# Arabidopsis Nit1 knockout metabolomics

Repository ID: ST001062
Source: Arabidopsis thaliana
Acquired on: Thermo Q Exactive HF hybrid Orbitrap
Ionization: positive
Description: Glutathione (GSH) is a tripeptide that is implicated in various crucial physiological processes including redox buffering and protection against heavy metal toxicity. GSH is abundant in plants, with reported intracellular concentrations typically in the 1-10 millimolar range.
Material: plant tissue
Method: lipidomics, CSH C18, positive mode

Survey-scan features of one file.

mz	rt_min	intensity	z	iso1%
535.4308	6.28	3.5e5	1	49
907.5350	6.29	2.5e6	1	57
789.6171	6.29	1.3e6	1	57
785.6648	6.30	3.1e6	-	-
131.1625	6.31	1.7e6	-	-
152.6324	6.31	1.1e6	-	-
314.2772	6.31	9.0e5	-	-
338.2774	6.31	7.8e5	-	-
640.5792	6.31	7.4e5	1	22
214.0995	6.31	7.3e5	-	-
152.6364	6.31	7.2e5	-	-
594.5180	6.31	6.6e5	1	13
575.5040	6.32	4.0e6	1	40
680.6215	6.32	8.2e5	1	40
152.8832	6.32	4.6e5	-	-
214.1467	6.32	3.7e5	-	-
313.2740	6.33	3.9e6	-	-
337.2740	6.33	3.4e6	-	-
593.5149	6.33	1.4e6	-	-
683.4844	6.33	8.7e5	1	51
263.2373	6.33	4.9e5	-	-
535.4726	6.33	3.2e5	-	-
867.5435	6.34	3.7e6	1	64
631.4709	6.34	2.3e6	1	51
673.4559	6.34	1.0e6	1	38
153.8711	6.34	5.7e5	-	-
737.6222	6.34	3.2e5	-	-
931.5958	6.35	1.6e6	1	69
536.6141	6.36	4.3e5	-	-
226.9516	6.37	3.6e5	-	-
414.2703	6.37	3.2e5	-	-
214.0804	6.38	1.5e6	-	-
214.1018	6.38	1.1e6	-	-
216.0949	6.38	9.9e5	-	-
664.5892	6.39	1.6e6	1	50
413.2668	6.39	1.0e6	-	-
657.4866	6.39	7.7e5	1	38
601.5193	6.40	3.6e5	1	59
878.6705	6.41	2.1e6	1	53
856.6887	6.41	1.3e6	1	51
852.6549	6.41	1.9e6	1	59
794.5687	6.41	1.9e6	1	55
830.6730	6.41	1.3e6	1	51
156.1134	6.41	9.4e5	-	-
866.6655	6.41	8.3e5	1	49
798.6028	6.41	8.2e5	1	44
816.5502	6.41	7.4e5	1	60
209.0811	6.41	7.0e5	-	-
191.0707	6.41	5.3e5	-	-
769.4872	6.41	5.3e5	1	45
679.6188	6.41	3.9e5	-	-
887.5677	6.41	3.9e5	-	-
308.2078	6.41	3.6e5	-	-
371.2410	6.41	3.6e5	-	-
892.6108	6.42	3.5e5	-	-
442.4049	6.43	3.4e6	1	32
840.6494	6.43	1.0e6	1	48
279.1454	6.43	3.5e5	-	-
545.5091	6.43	2.1e6	1	44
913.5470	6.43	3.4e5	-	-
891.5656	6.44	1.7e6	-	-
214.1021	6.44	1.1e6	-	-
870.6230	6.46	2.0e6	1	53
662.5719	6.46	1.1e6	1	39
980.6490	6.46	8.9e5	1	92
994.6651	6.46	7.1e5	1	50
652.6725	6.46	6.6e5	1	44
554.4488	6.46	5.7e5	-	-
132.1385	6.46	4.1e5	-	-
555.4526	6.46	3.4e5	-	-
223.3819	6.47	1.5e6	2	35
223.6324	6.47	1.1e6	-	-
223.3889	6.47	8.9e5	2	34
223.6395	6.47	6.7e5	-	-
552.5150	6.47	3.7e5	1	40
1017.7652	6.47	3.2e5	1	73
1000.7364	6.48	8.4e5	1	58
875.5698	6.48	7.2e5	1	60
820.5505	6.48	7.0e5	-	-
974.7241	6.48	3.4e5	1	60
821.5540	6.51	3.4e5	-	-
983.5131	6.52	3.7e5	1	59
664.5892	6.52	1.0e6	1	48
279.1529	6.52	6.6e5	-	-
411.2802	6.52	5.2e5	-	-
619.5302	6.52	4.3e5	1	48
536.6141	6.52	3.9e5	-	-
548.5049	6.52	3.7e5	1	33
862.6184	6.52	3.5e5	1	67
973.4851	6.52	3.3e5	1	79
854.6650	6.53	6.7e5	1	57
781.5824	6.53	6.4e5	1	54
880.6290	6.53	3.5e5	1	54
657.4870	6.53	3.3e5	1	48
667.5290	6.54	3.8e5	1	42
696.5937	6.54	7.2e5	-	-
867.5435	6.54	4.7e5	1	45
697.5979	6.55	5.2e5	-	-
701.5497	6.55	3.8e5	1	31
214.1020	6.56	1.3e6	-	-
676.5864	6.57	1.2e6	1	53
1029.7021	6.57	1.0e6	1	55
679.4329	6.57	9.0e5	1	42
782.6458	6.57	6.1e5	-	-
447.8336	6.57	4.7e5	2	75
414.2703	6.57	4.5e5	-	-
591.4186	6.57	4.1e5	-	-
1024.7484	6.57	3.8e5	1	84
435.3255	6.57	3.5e5	-	-
894.6585	6.57	3.3e5	-	-
846.5998	6.58	1.6e6	1	47
826.6258	6.58	6.5e5	1	23
868.5838	6.58	5.7e5	-	-
214.0344	6.59	3.5e5	-	-
434.8255	6.60	4.5e5	-	-
363.2688	6.60	2.0e6	1	28
654.6043	6.60	1.7e6	1	45
436.3427	6.60	1.3e6	-	-
410.7786	6.60	1.1e6	-	-
551.4259	6.60	4.6e5	1	44
868.6431	6.60	3.1e5	-	-
807.5961	6.61	8.2e5	1	46
848.6599	6.62	3.0e6	1	55
826.6779	6.62	2.0e6	1	52
820.5848	6.62	1.6e6	1	59
608.5782	6.62	8.3e5	1	50
800.6593	6.62	7.2e5	1	45
601.4752	6.62	3.2e5	-	-
562.5356	6.62	1.7e6	1	38
585.5015	6.62	1.3e6	1	49
822.6441	6.62	8.3e5	1	44
327.3050	6.62	8.1e5	1	33
580.5463	6.62	7.9e5	1	58
842.5659	6.62	6.5e5	1	56
285.2582	6.62	5.6e5	1	24
940.7248	6.62	4.3e5	1	79
578.6608	6.62	3.4e5	-	-
479.3932	6.62	3.4e5	-	-
226.9516	6.65	4.4e5	-	-
216.9230	6.65	3.4e5	-	-
624.5575	6.66	1.1e6	1	45
206.0897	6.66	1.1e6	-	-
806.5934	6.66	1.1e6	-	-
629.5130	6.66	8.8e5	1	36
807.6306	6.66	4.9e5	1	76
437.3463	6.66	3.8e5	-	-
1148.3255	6.66	3.5e5	-	-
338.3422	6.66	3.4e5	-	-
279.1776	6.66	3.3e5	-	-
214.0708	6.67	3.4e5	-	-
279.1416	6.67	3.4e5	-	-
766.6532	6.68	1.9e6	-	-
805.5904	6.68	1.7e6	-	-
191.1069	6.68	1.5e6	1	19
811.6731	6.68	1.0e6	-	-
788.6093	6.68	7.1e5	-	-
339.3053	6.68	6.3e5	1	30
667.5458	6.68	6.1e5	1	56
599.4831	6.68	6.0e5	1	45
531.4206	6.68	5.6e5	1	25
475.4310	6.68	5.2e5	1	38
847.5744	6.68	5.1e5	1	85
557.4365	6.68	5.0e5	1	50
489.3736	6.68	4.7e5	1	44
151.0756	6.68	4.5e5	-	-
205.1227	6.68	4.1e5	-	-
271.2425	6.68	4.1e5	-	-
217.1953	6.68	3.5e5	-	-
989.4607	6.68	3.2e5	-	-
395.3677	6.68	3.2e5	-	-
480.5145	6.69	3.8e6	1	35
767.6315	6.69	2.3e6	1	73
407.3678	6.69	7.2e5	1	32
1029.7021	6.69	3.8e5	1	90
421.3111	6.69	3.6e5	-	-
196.1607	6.69	3.3e5	-	-
1024.7483	6.69	3.2e5	-	-
1022.7432	6.70	4.0e5	-	-
214.1022	6.70	1.2e6	-	-
214.1479	6.70	3.6e5	-	-
230.1406	6.71	3.3e5	-	-
892.6861	6.72	3.5e6	1	60
693.5650	6.72	5.0e5	-	-
812.6185	6.73	2.3e6	1	53
708.6513	6.73	1.1e6	1	38
816.6488	6.73	8.8e5	1	56
419.3523	6.73	2.5e6	1	35
531.4777	6.73	2.1e6	1	30
131.1629	6.73	1.5e6	-	-
478.3900	6.73	1.2e6	-	-
209.0811	6.73	9.4e5	-	-
575.5157	6.73	8.0e5	-	-
692.5987	6.73	7.3e5	1	36
350.2548	6.73	7.1e5	-	-
492.4414	6.73	5.9e5	-	-
663.4543	6.73	4.5e5	-	-
149.0600	6.73	4.0e5	-	-
688.6091	6.73	3.6e5	-	-
903.5637	6.73	3.3e5	-	-
569.4353	6.74	2.5e6	1	32
236.1680	6.74	2.1e6	-	-
553.4604	6.74	1.3e6	1	33
137.1234	6.74	1.0e6	-	-
165.1276	6.74	9.4e5	-	-
200.0740	6.74	8.2e5	-	-
424.7942	6.74	7.5e5	2	59
137.1268	6.74	7.3e5	-	-
882.6445	6.74	7.2e5	1	46
889.7460	6.74	6.8e5	1	59
211.1683	6.74	5.9e5	-	-
700.6043	6.74	4.4e5	-	-
848.5807	6.74	4.2e5	-	-
425.8008	6.74	4.2e5	-	-
380.2800	6.74	4.1e5	-	-
137.3743	6.74	4.0e5	-	-
935.6619	6.74	3.9e5	-	-
211.1745	6.74	3.4e5	-	-
907.5956	6.76	3.6e6	1	66
934.6570	6.76	6.0e5	-	-
367.2680	6.76	5.2e5	-	-
304.2131	6.76	3.7e5	-	-
891.5410	6.77	2.0e6	1	66
532.4405	6.77	3.6e5	-	-
591.4970	6.78	1.9e6	1	38
131.1626	6.78	1.7e6	-	-
586.5417	6.78	1.5e6	1	37
551.5042	6.78	8.1e5	1	46
410.7785	6.78	5.7e5	2	61
371.2411	6.80	3.2e5	-	-
491.4467	6.81	1.4e6	1	39
579.5833	6.81	3.7e5	1	42
924.6298	6.82	4.7e5	-	-
640.5885	6.84	1.2e6	1	51
552.4333	6.84	1.0e6	-	-
577.5197	6.84	6.3e5	1	40
313.2742	6.84	5.6e5	1	14
339.2901	6.84	5.1e5	1	31
693.5655	6.85	2.0e6	1	50
688.6105	6.85	7.4e5	1	45
633.4868	6.85	6.6e5	1	43
550.6298	6.85	6.4e5	1	55
789.6172	6.85	5.5e5	1	47
191.0707	6.86	6.8e5	-	-
749.6246	6.86	4.4e5	1	53
999.7192	6.86	3.2e5	-	-
872.6371	6.86	2.7e6	1	51
437.3463	6.86	4.1e5	-	-
842.6652	6.87	1.6e6	1	56
894.6199	6.87	1.2e6	1	45
1023.7088	6.87	4.2e5	1	71
922.2921	6.87	4.2e5	1	84
785.6642	6.87	3.8e5	-	-
131.1626	6.87	1.8e6	-	-
279.1416	6.87	3.4e5	-	-
214.0309	6.87	3.3e5	-	-
664.6252	6.88	2.9e6	1	48
686.6073	6.88	2.1e6	1	46
411.7864	6.88	1.6e6	2	49
424.7943	6.88	1.5e6	2	62
976.7381	6.88	6.1e5	1	73
214.0742	6.88	6.0e5	-	-
1002.7543	6.88	5.6e5	1	47
916.6027	6.88	5.5e5	1	56
191.1070	6.88	5.3e5	-	-
998.7193	6.88	4.1e5	-	-
770.4912	6.88	3.6e5	-	-
279.1776	6.88	3.4e5	-	-
214.1480	6.89	3.7e5	-	-
214.1091	6.89	3.3e5	-	-
214.0995	6.90	1.1e6	-	-
638.6086	6.91	1.3e6	1	50
660.5915	6.91	7.8e5	1	49
848.5815	6.91	7.0e5	1	50
857.6284	6.92	1.9e6	1	55
852.6738	6.92	1.4e6	1	72
704.6178	6.93	5.1e5	1	52
682.6362	6.93	6.9e5	1	41
317.1154	6.93	4.6e5	-	-
850.6758	6.94	1.1e6	1	51
828.6946	6.94	8.2e5	1	54
869.5596	6.95	3.2e6	1	62
888.5734	6.95	9.9e5	-	-
891.5410	6.95	4.6e5	1	71
805.6119	6.95	3.3e5	1	64
228.1053	6.96	7.4e5	-	-
226.9517	6.96	6.1e5	-	-
909.5532	6.96	4.0e5	1	67
887.5702	6.97	1.8e6	-	-
901.5496	6.98	1.8e6	1	52
187.0619	6.98	1.0e6	-	-
822.5659	6.98	8.2e5	1	66
659.5028	6.98	7.7e5	1	52
923.5306	6.98	5.5e5	1	63
216.9232	6.98	5.1e5	-	-
889.5762	6.98	4.3e5	-	-
214.0338	6.98	3.8e5	-	-
666.6053	6.98	1.0e6	1	57
341.3059	6.98	3.5e5	-	-
214.0744	7.00	6.0e5	-	-
214.0804	7.00	1.6e6	-	-
669.5443	7.01	6.2e5	1	42
848.6163	7.02	3.4e6	1	52
870.5999	7.02	1.1e6	-	-
664.5887	7.02	6.2e5	1	45
648.5368	7.02	5.9e5	1	48
693.5654	7.02	3.9e5	1	38
198.1771	7.03	3.2e5	-	-
906.7021	7.04	7.8e5	1	57
884.7197	7.04	4.1e5	1	48
1007.7184	7.04	3.2e5	1	61
494.5306	7.04	1.2e6	1	41
214.1014	7.05	1.1e6	-	-
150.0270	7.06	2.5e6	-	-
822.6004	7.06	3.4e6	1	55
880.6861	7.06	2.2e6	1	52
858.7048	7.06	1.2e6	1	59
868.6812	7.06	1.1e6	1	57
844.5818	7.06	1.0e6	1	65
806.5351	7.06	8.1e5	1	42
769.4877	7.06	5.2e5	-	-
1057.7336	7.06	4.7e5	1	53
352.2492	7.06	3.8e5	-	-
163.1331	7.09	1.8e6	-	-
214.1022	7.10	1.5e6	-	-
160.0231	7.10	6.2e5	-	-
214.1057	7.10	5.9e5	-	-
214.0340	7.11	3.8e5	-	-
784.6613	7.11	2.7e6	1	53
1024.7599	7.11	1.0e6	1	64
746.6103	7.11	9.2e5	-	-
749.6227	7.11	8.5e5	1	51
1029.7148	7.11	5.3e5	1	81
812.6925	7.11	4.5e5	1	61
575.5047	7.11	3.8e5	1	43
573.4888	7.11	3.5e5	-	-
789.6164	7.12	1.9e6	1	50
798.6409	7.12	1.1e6	1	52
803.5977	7.12	8.5e5	1	67
411.7864	7.13	8.6e5	2	46
216.9232	7.13	5.3e5	-	-
615.5813	7.14	9.0e5	1	41
323.1971	7.14	3.6e5	1	24
805.6849	7.14	3.2e5	1	49
226.9516	7.15	5.5e5	-	-
638.6577	7.15	4.7e5	1	39
214.0709	7.15	3.2e5	-	-
680.7043	7.16	7.0e5	1	50
302.1450	7.17	1.4e6	-	-
413.2669	7.18	2.0e6	1	27
845.6280	7.19	2.4e6	1	62
470.4364	7.19	1.5e6	1	41
688.6227	7.19	4.7e5	1	37
393.2913	7.19	3.2e5	-	-
840.6728	7.19	3.0e6	1	64
787.6010	7.19	2.9e6	1	54
448.8411	7.19	5.4e5	2	87
730.6333	7.19	3.7e5	-	-
383.3678	7.19	3.6e5	-	-
818.2269	7.19	3.2e5	1	73
810.6774	7.20	8.1e5	1	61
425.8020	7.21	7.4e5	1	20
747.6084	7.22	3.9e6	1	61
666.6400	7.22	1.1e6	1	55
852.6484	7.22	1.0e6	1	54
765.6169	7.22	8.3e5	1	70
640.6238	7.22	6.7e5	1	42
896.6741	7.22	5.7e5	1	41
704.6173	7.22	7.2e5	1	58
708.6510	7.23	8.6e5	1	50
214.1056	7.23	6.2e5	-	-
871.0915	7.25	8.1e5	3	145
856.5506	7.25	1.4e6	1	65
812.5598	7.25	1.0e6	-	-
841.9063	7.25	8.5e5	-	-
904.9524	7.25	7.2e5	-	-
784.5484	7.25	6.1e5	-	-
218.6423	7.25	3.9e5	-	-
872.0355	7.26	1.1e6	-	-
872.4201	7.26	6.9e5	-	-
870.5642	7.27	1.2e6	-	-
873.6794	7.27	1.8e6	-	-
593.2768	7.27	1.0e6	-	-
304.2132	7.27	1.0e6	-	-
575.5051	7.29	5.8e5	-	-
828.6921	7.30	1.9e6	1	52
850.5984	7.30	1.0e6	-	-
909.5271	7.30	1.0e6	1	75
978.7540	7.30	8.8e5	1	65
684.6424	7.30	7.5e5	-	-
840.9909	7.30	7.0e5	-	-
903.8574	7.30	6.9e5	-	-
425.8020	7.30	9.5e5	2	82
704.6172	7.30	7.7e5	1	55
951.5154	7.30	5.0e5	-	-
868.6453	7.31	5.9e5	-	-
131.1626	7.32	1.8e6	-	-
302.1449	7.33	1.3e6	1	13
840.6472	7.33	6.9e5	1	52
900.7421	7.33	3.3e5	-	-
214.0709	7.33	3.3e5	-	-
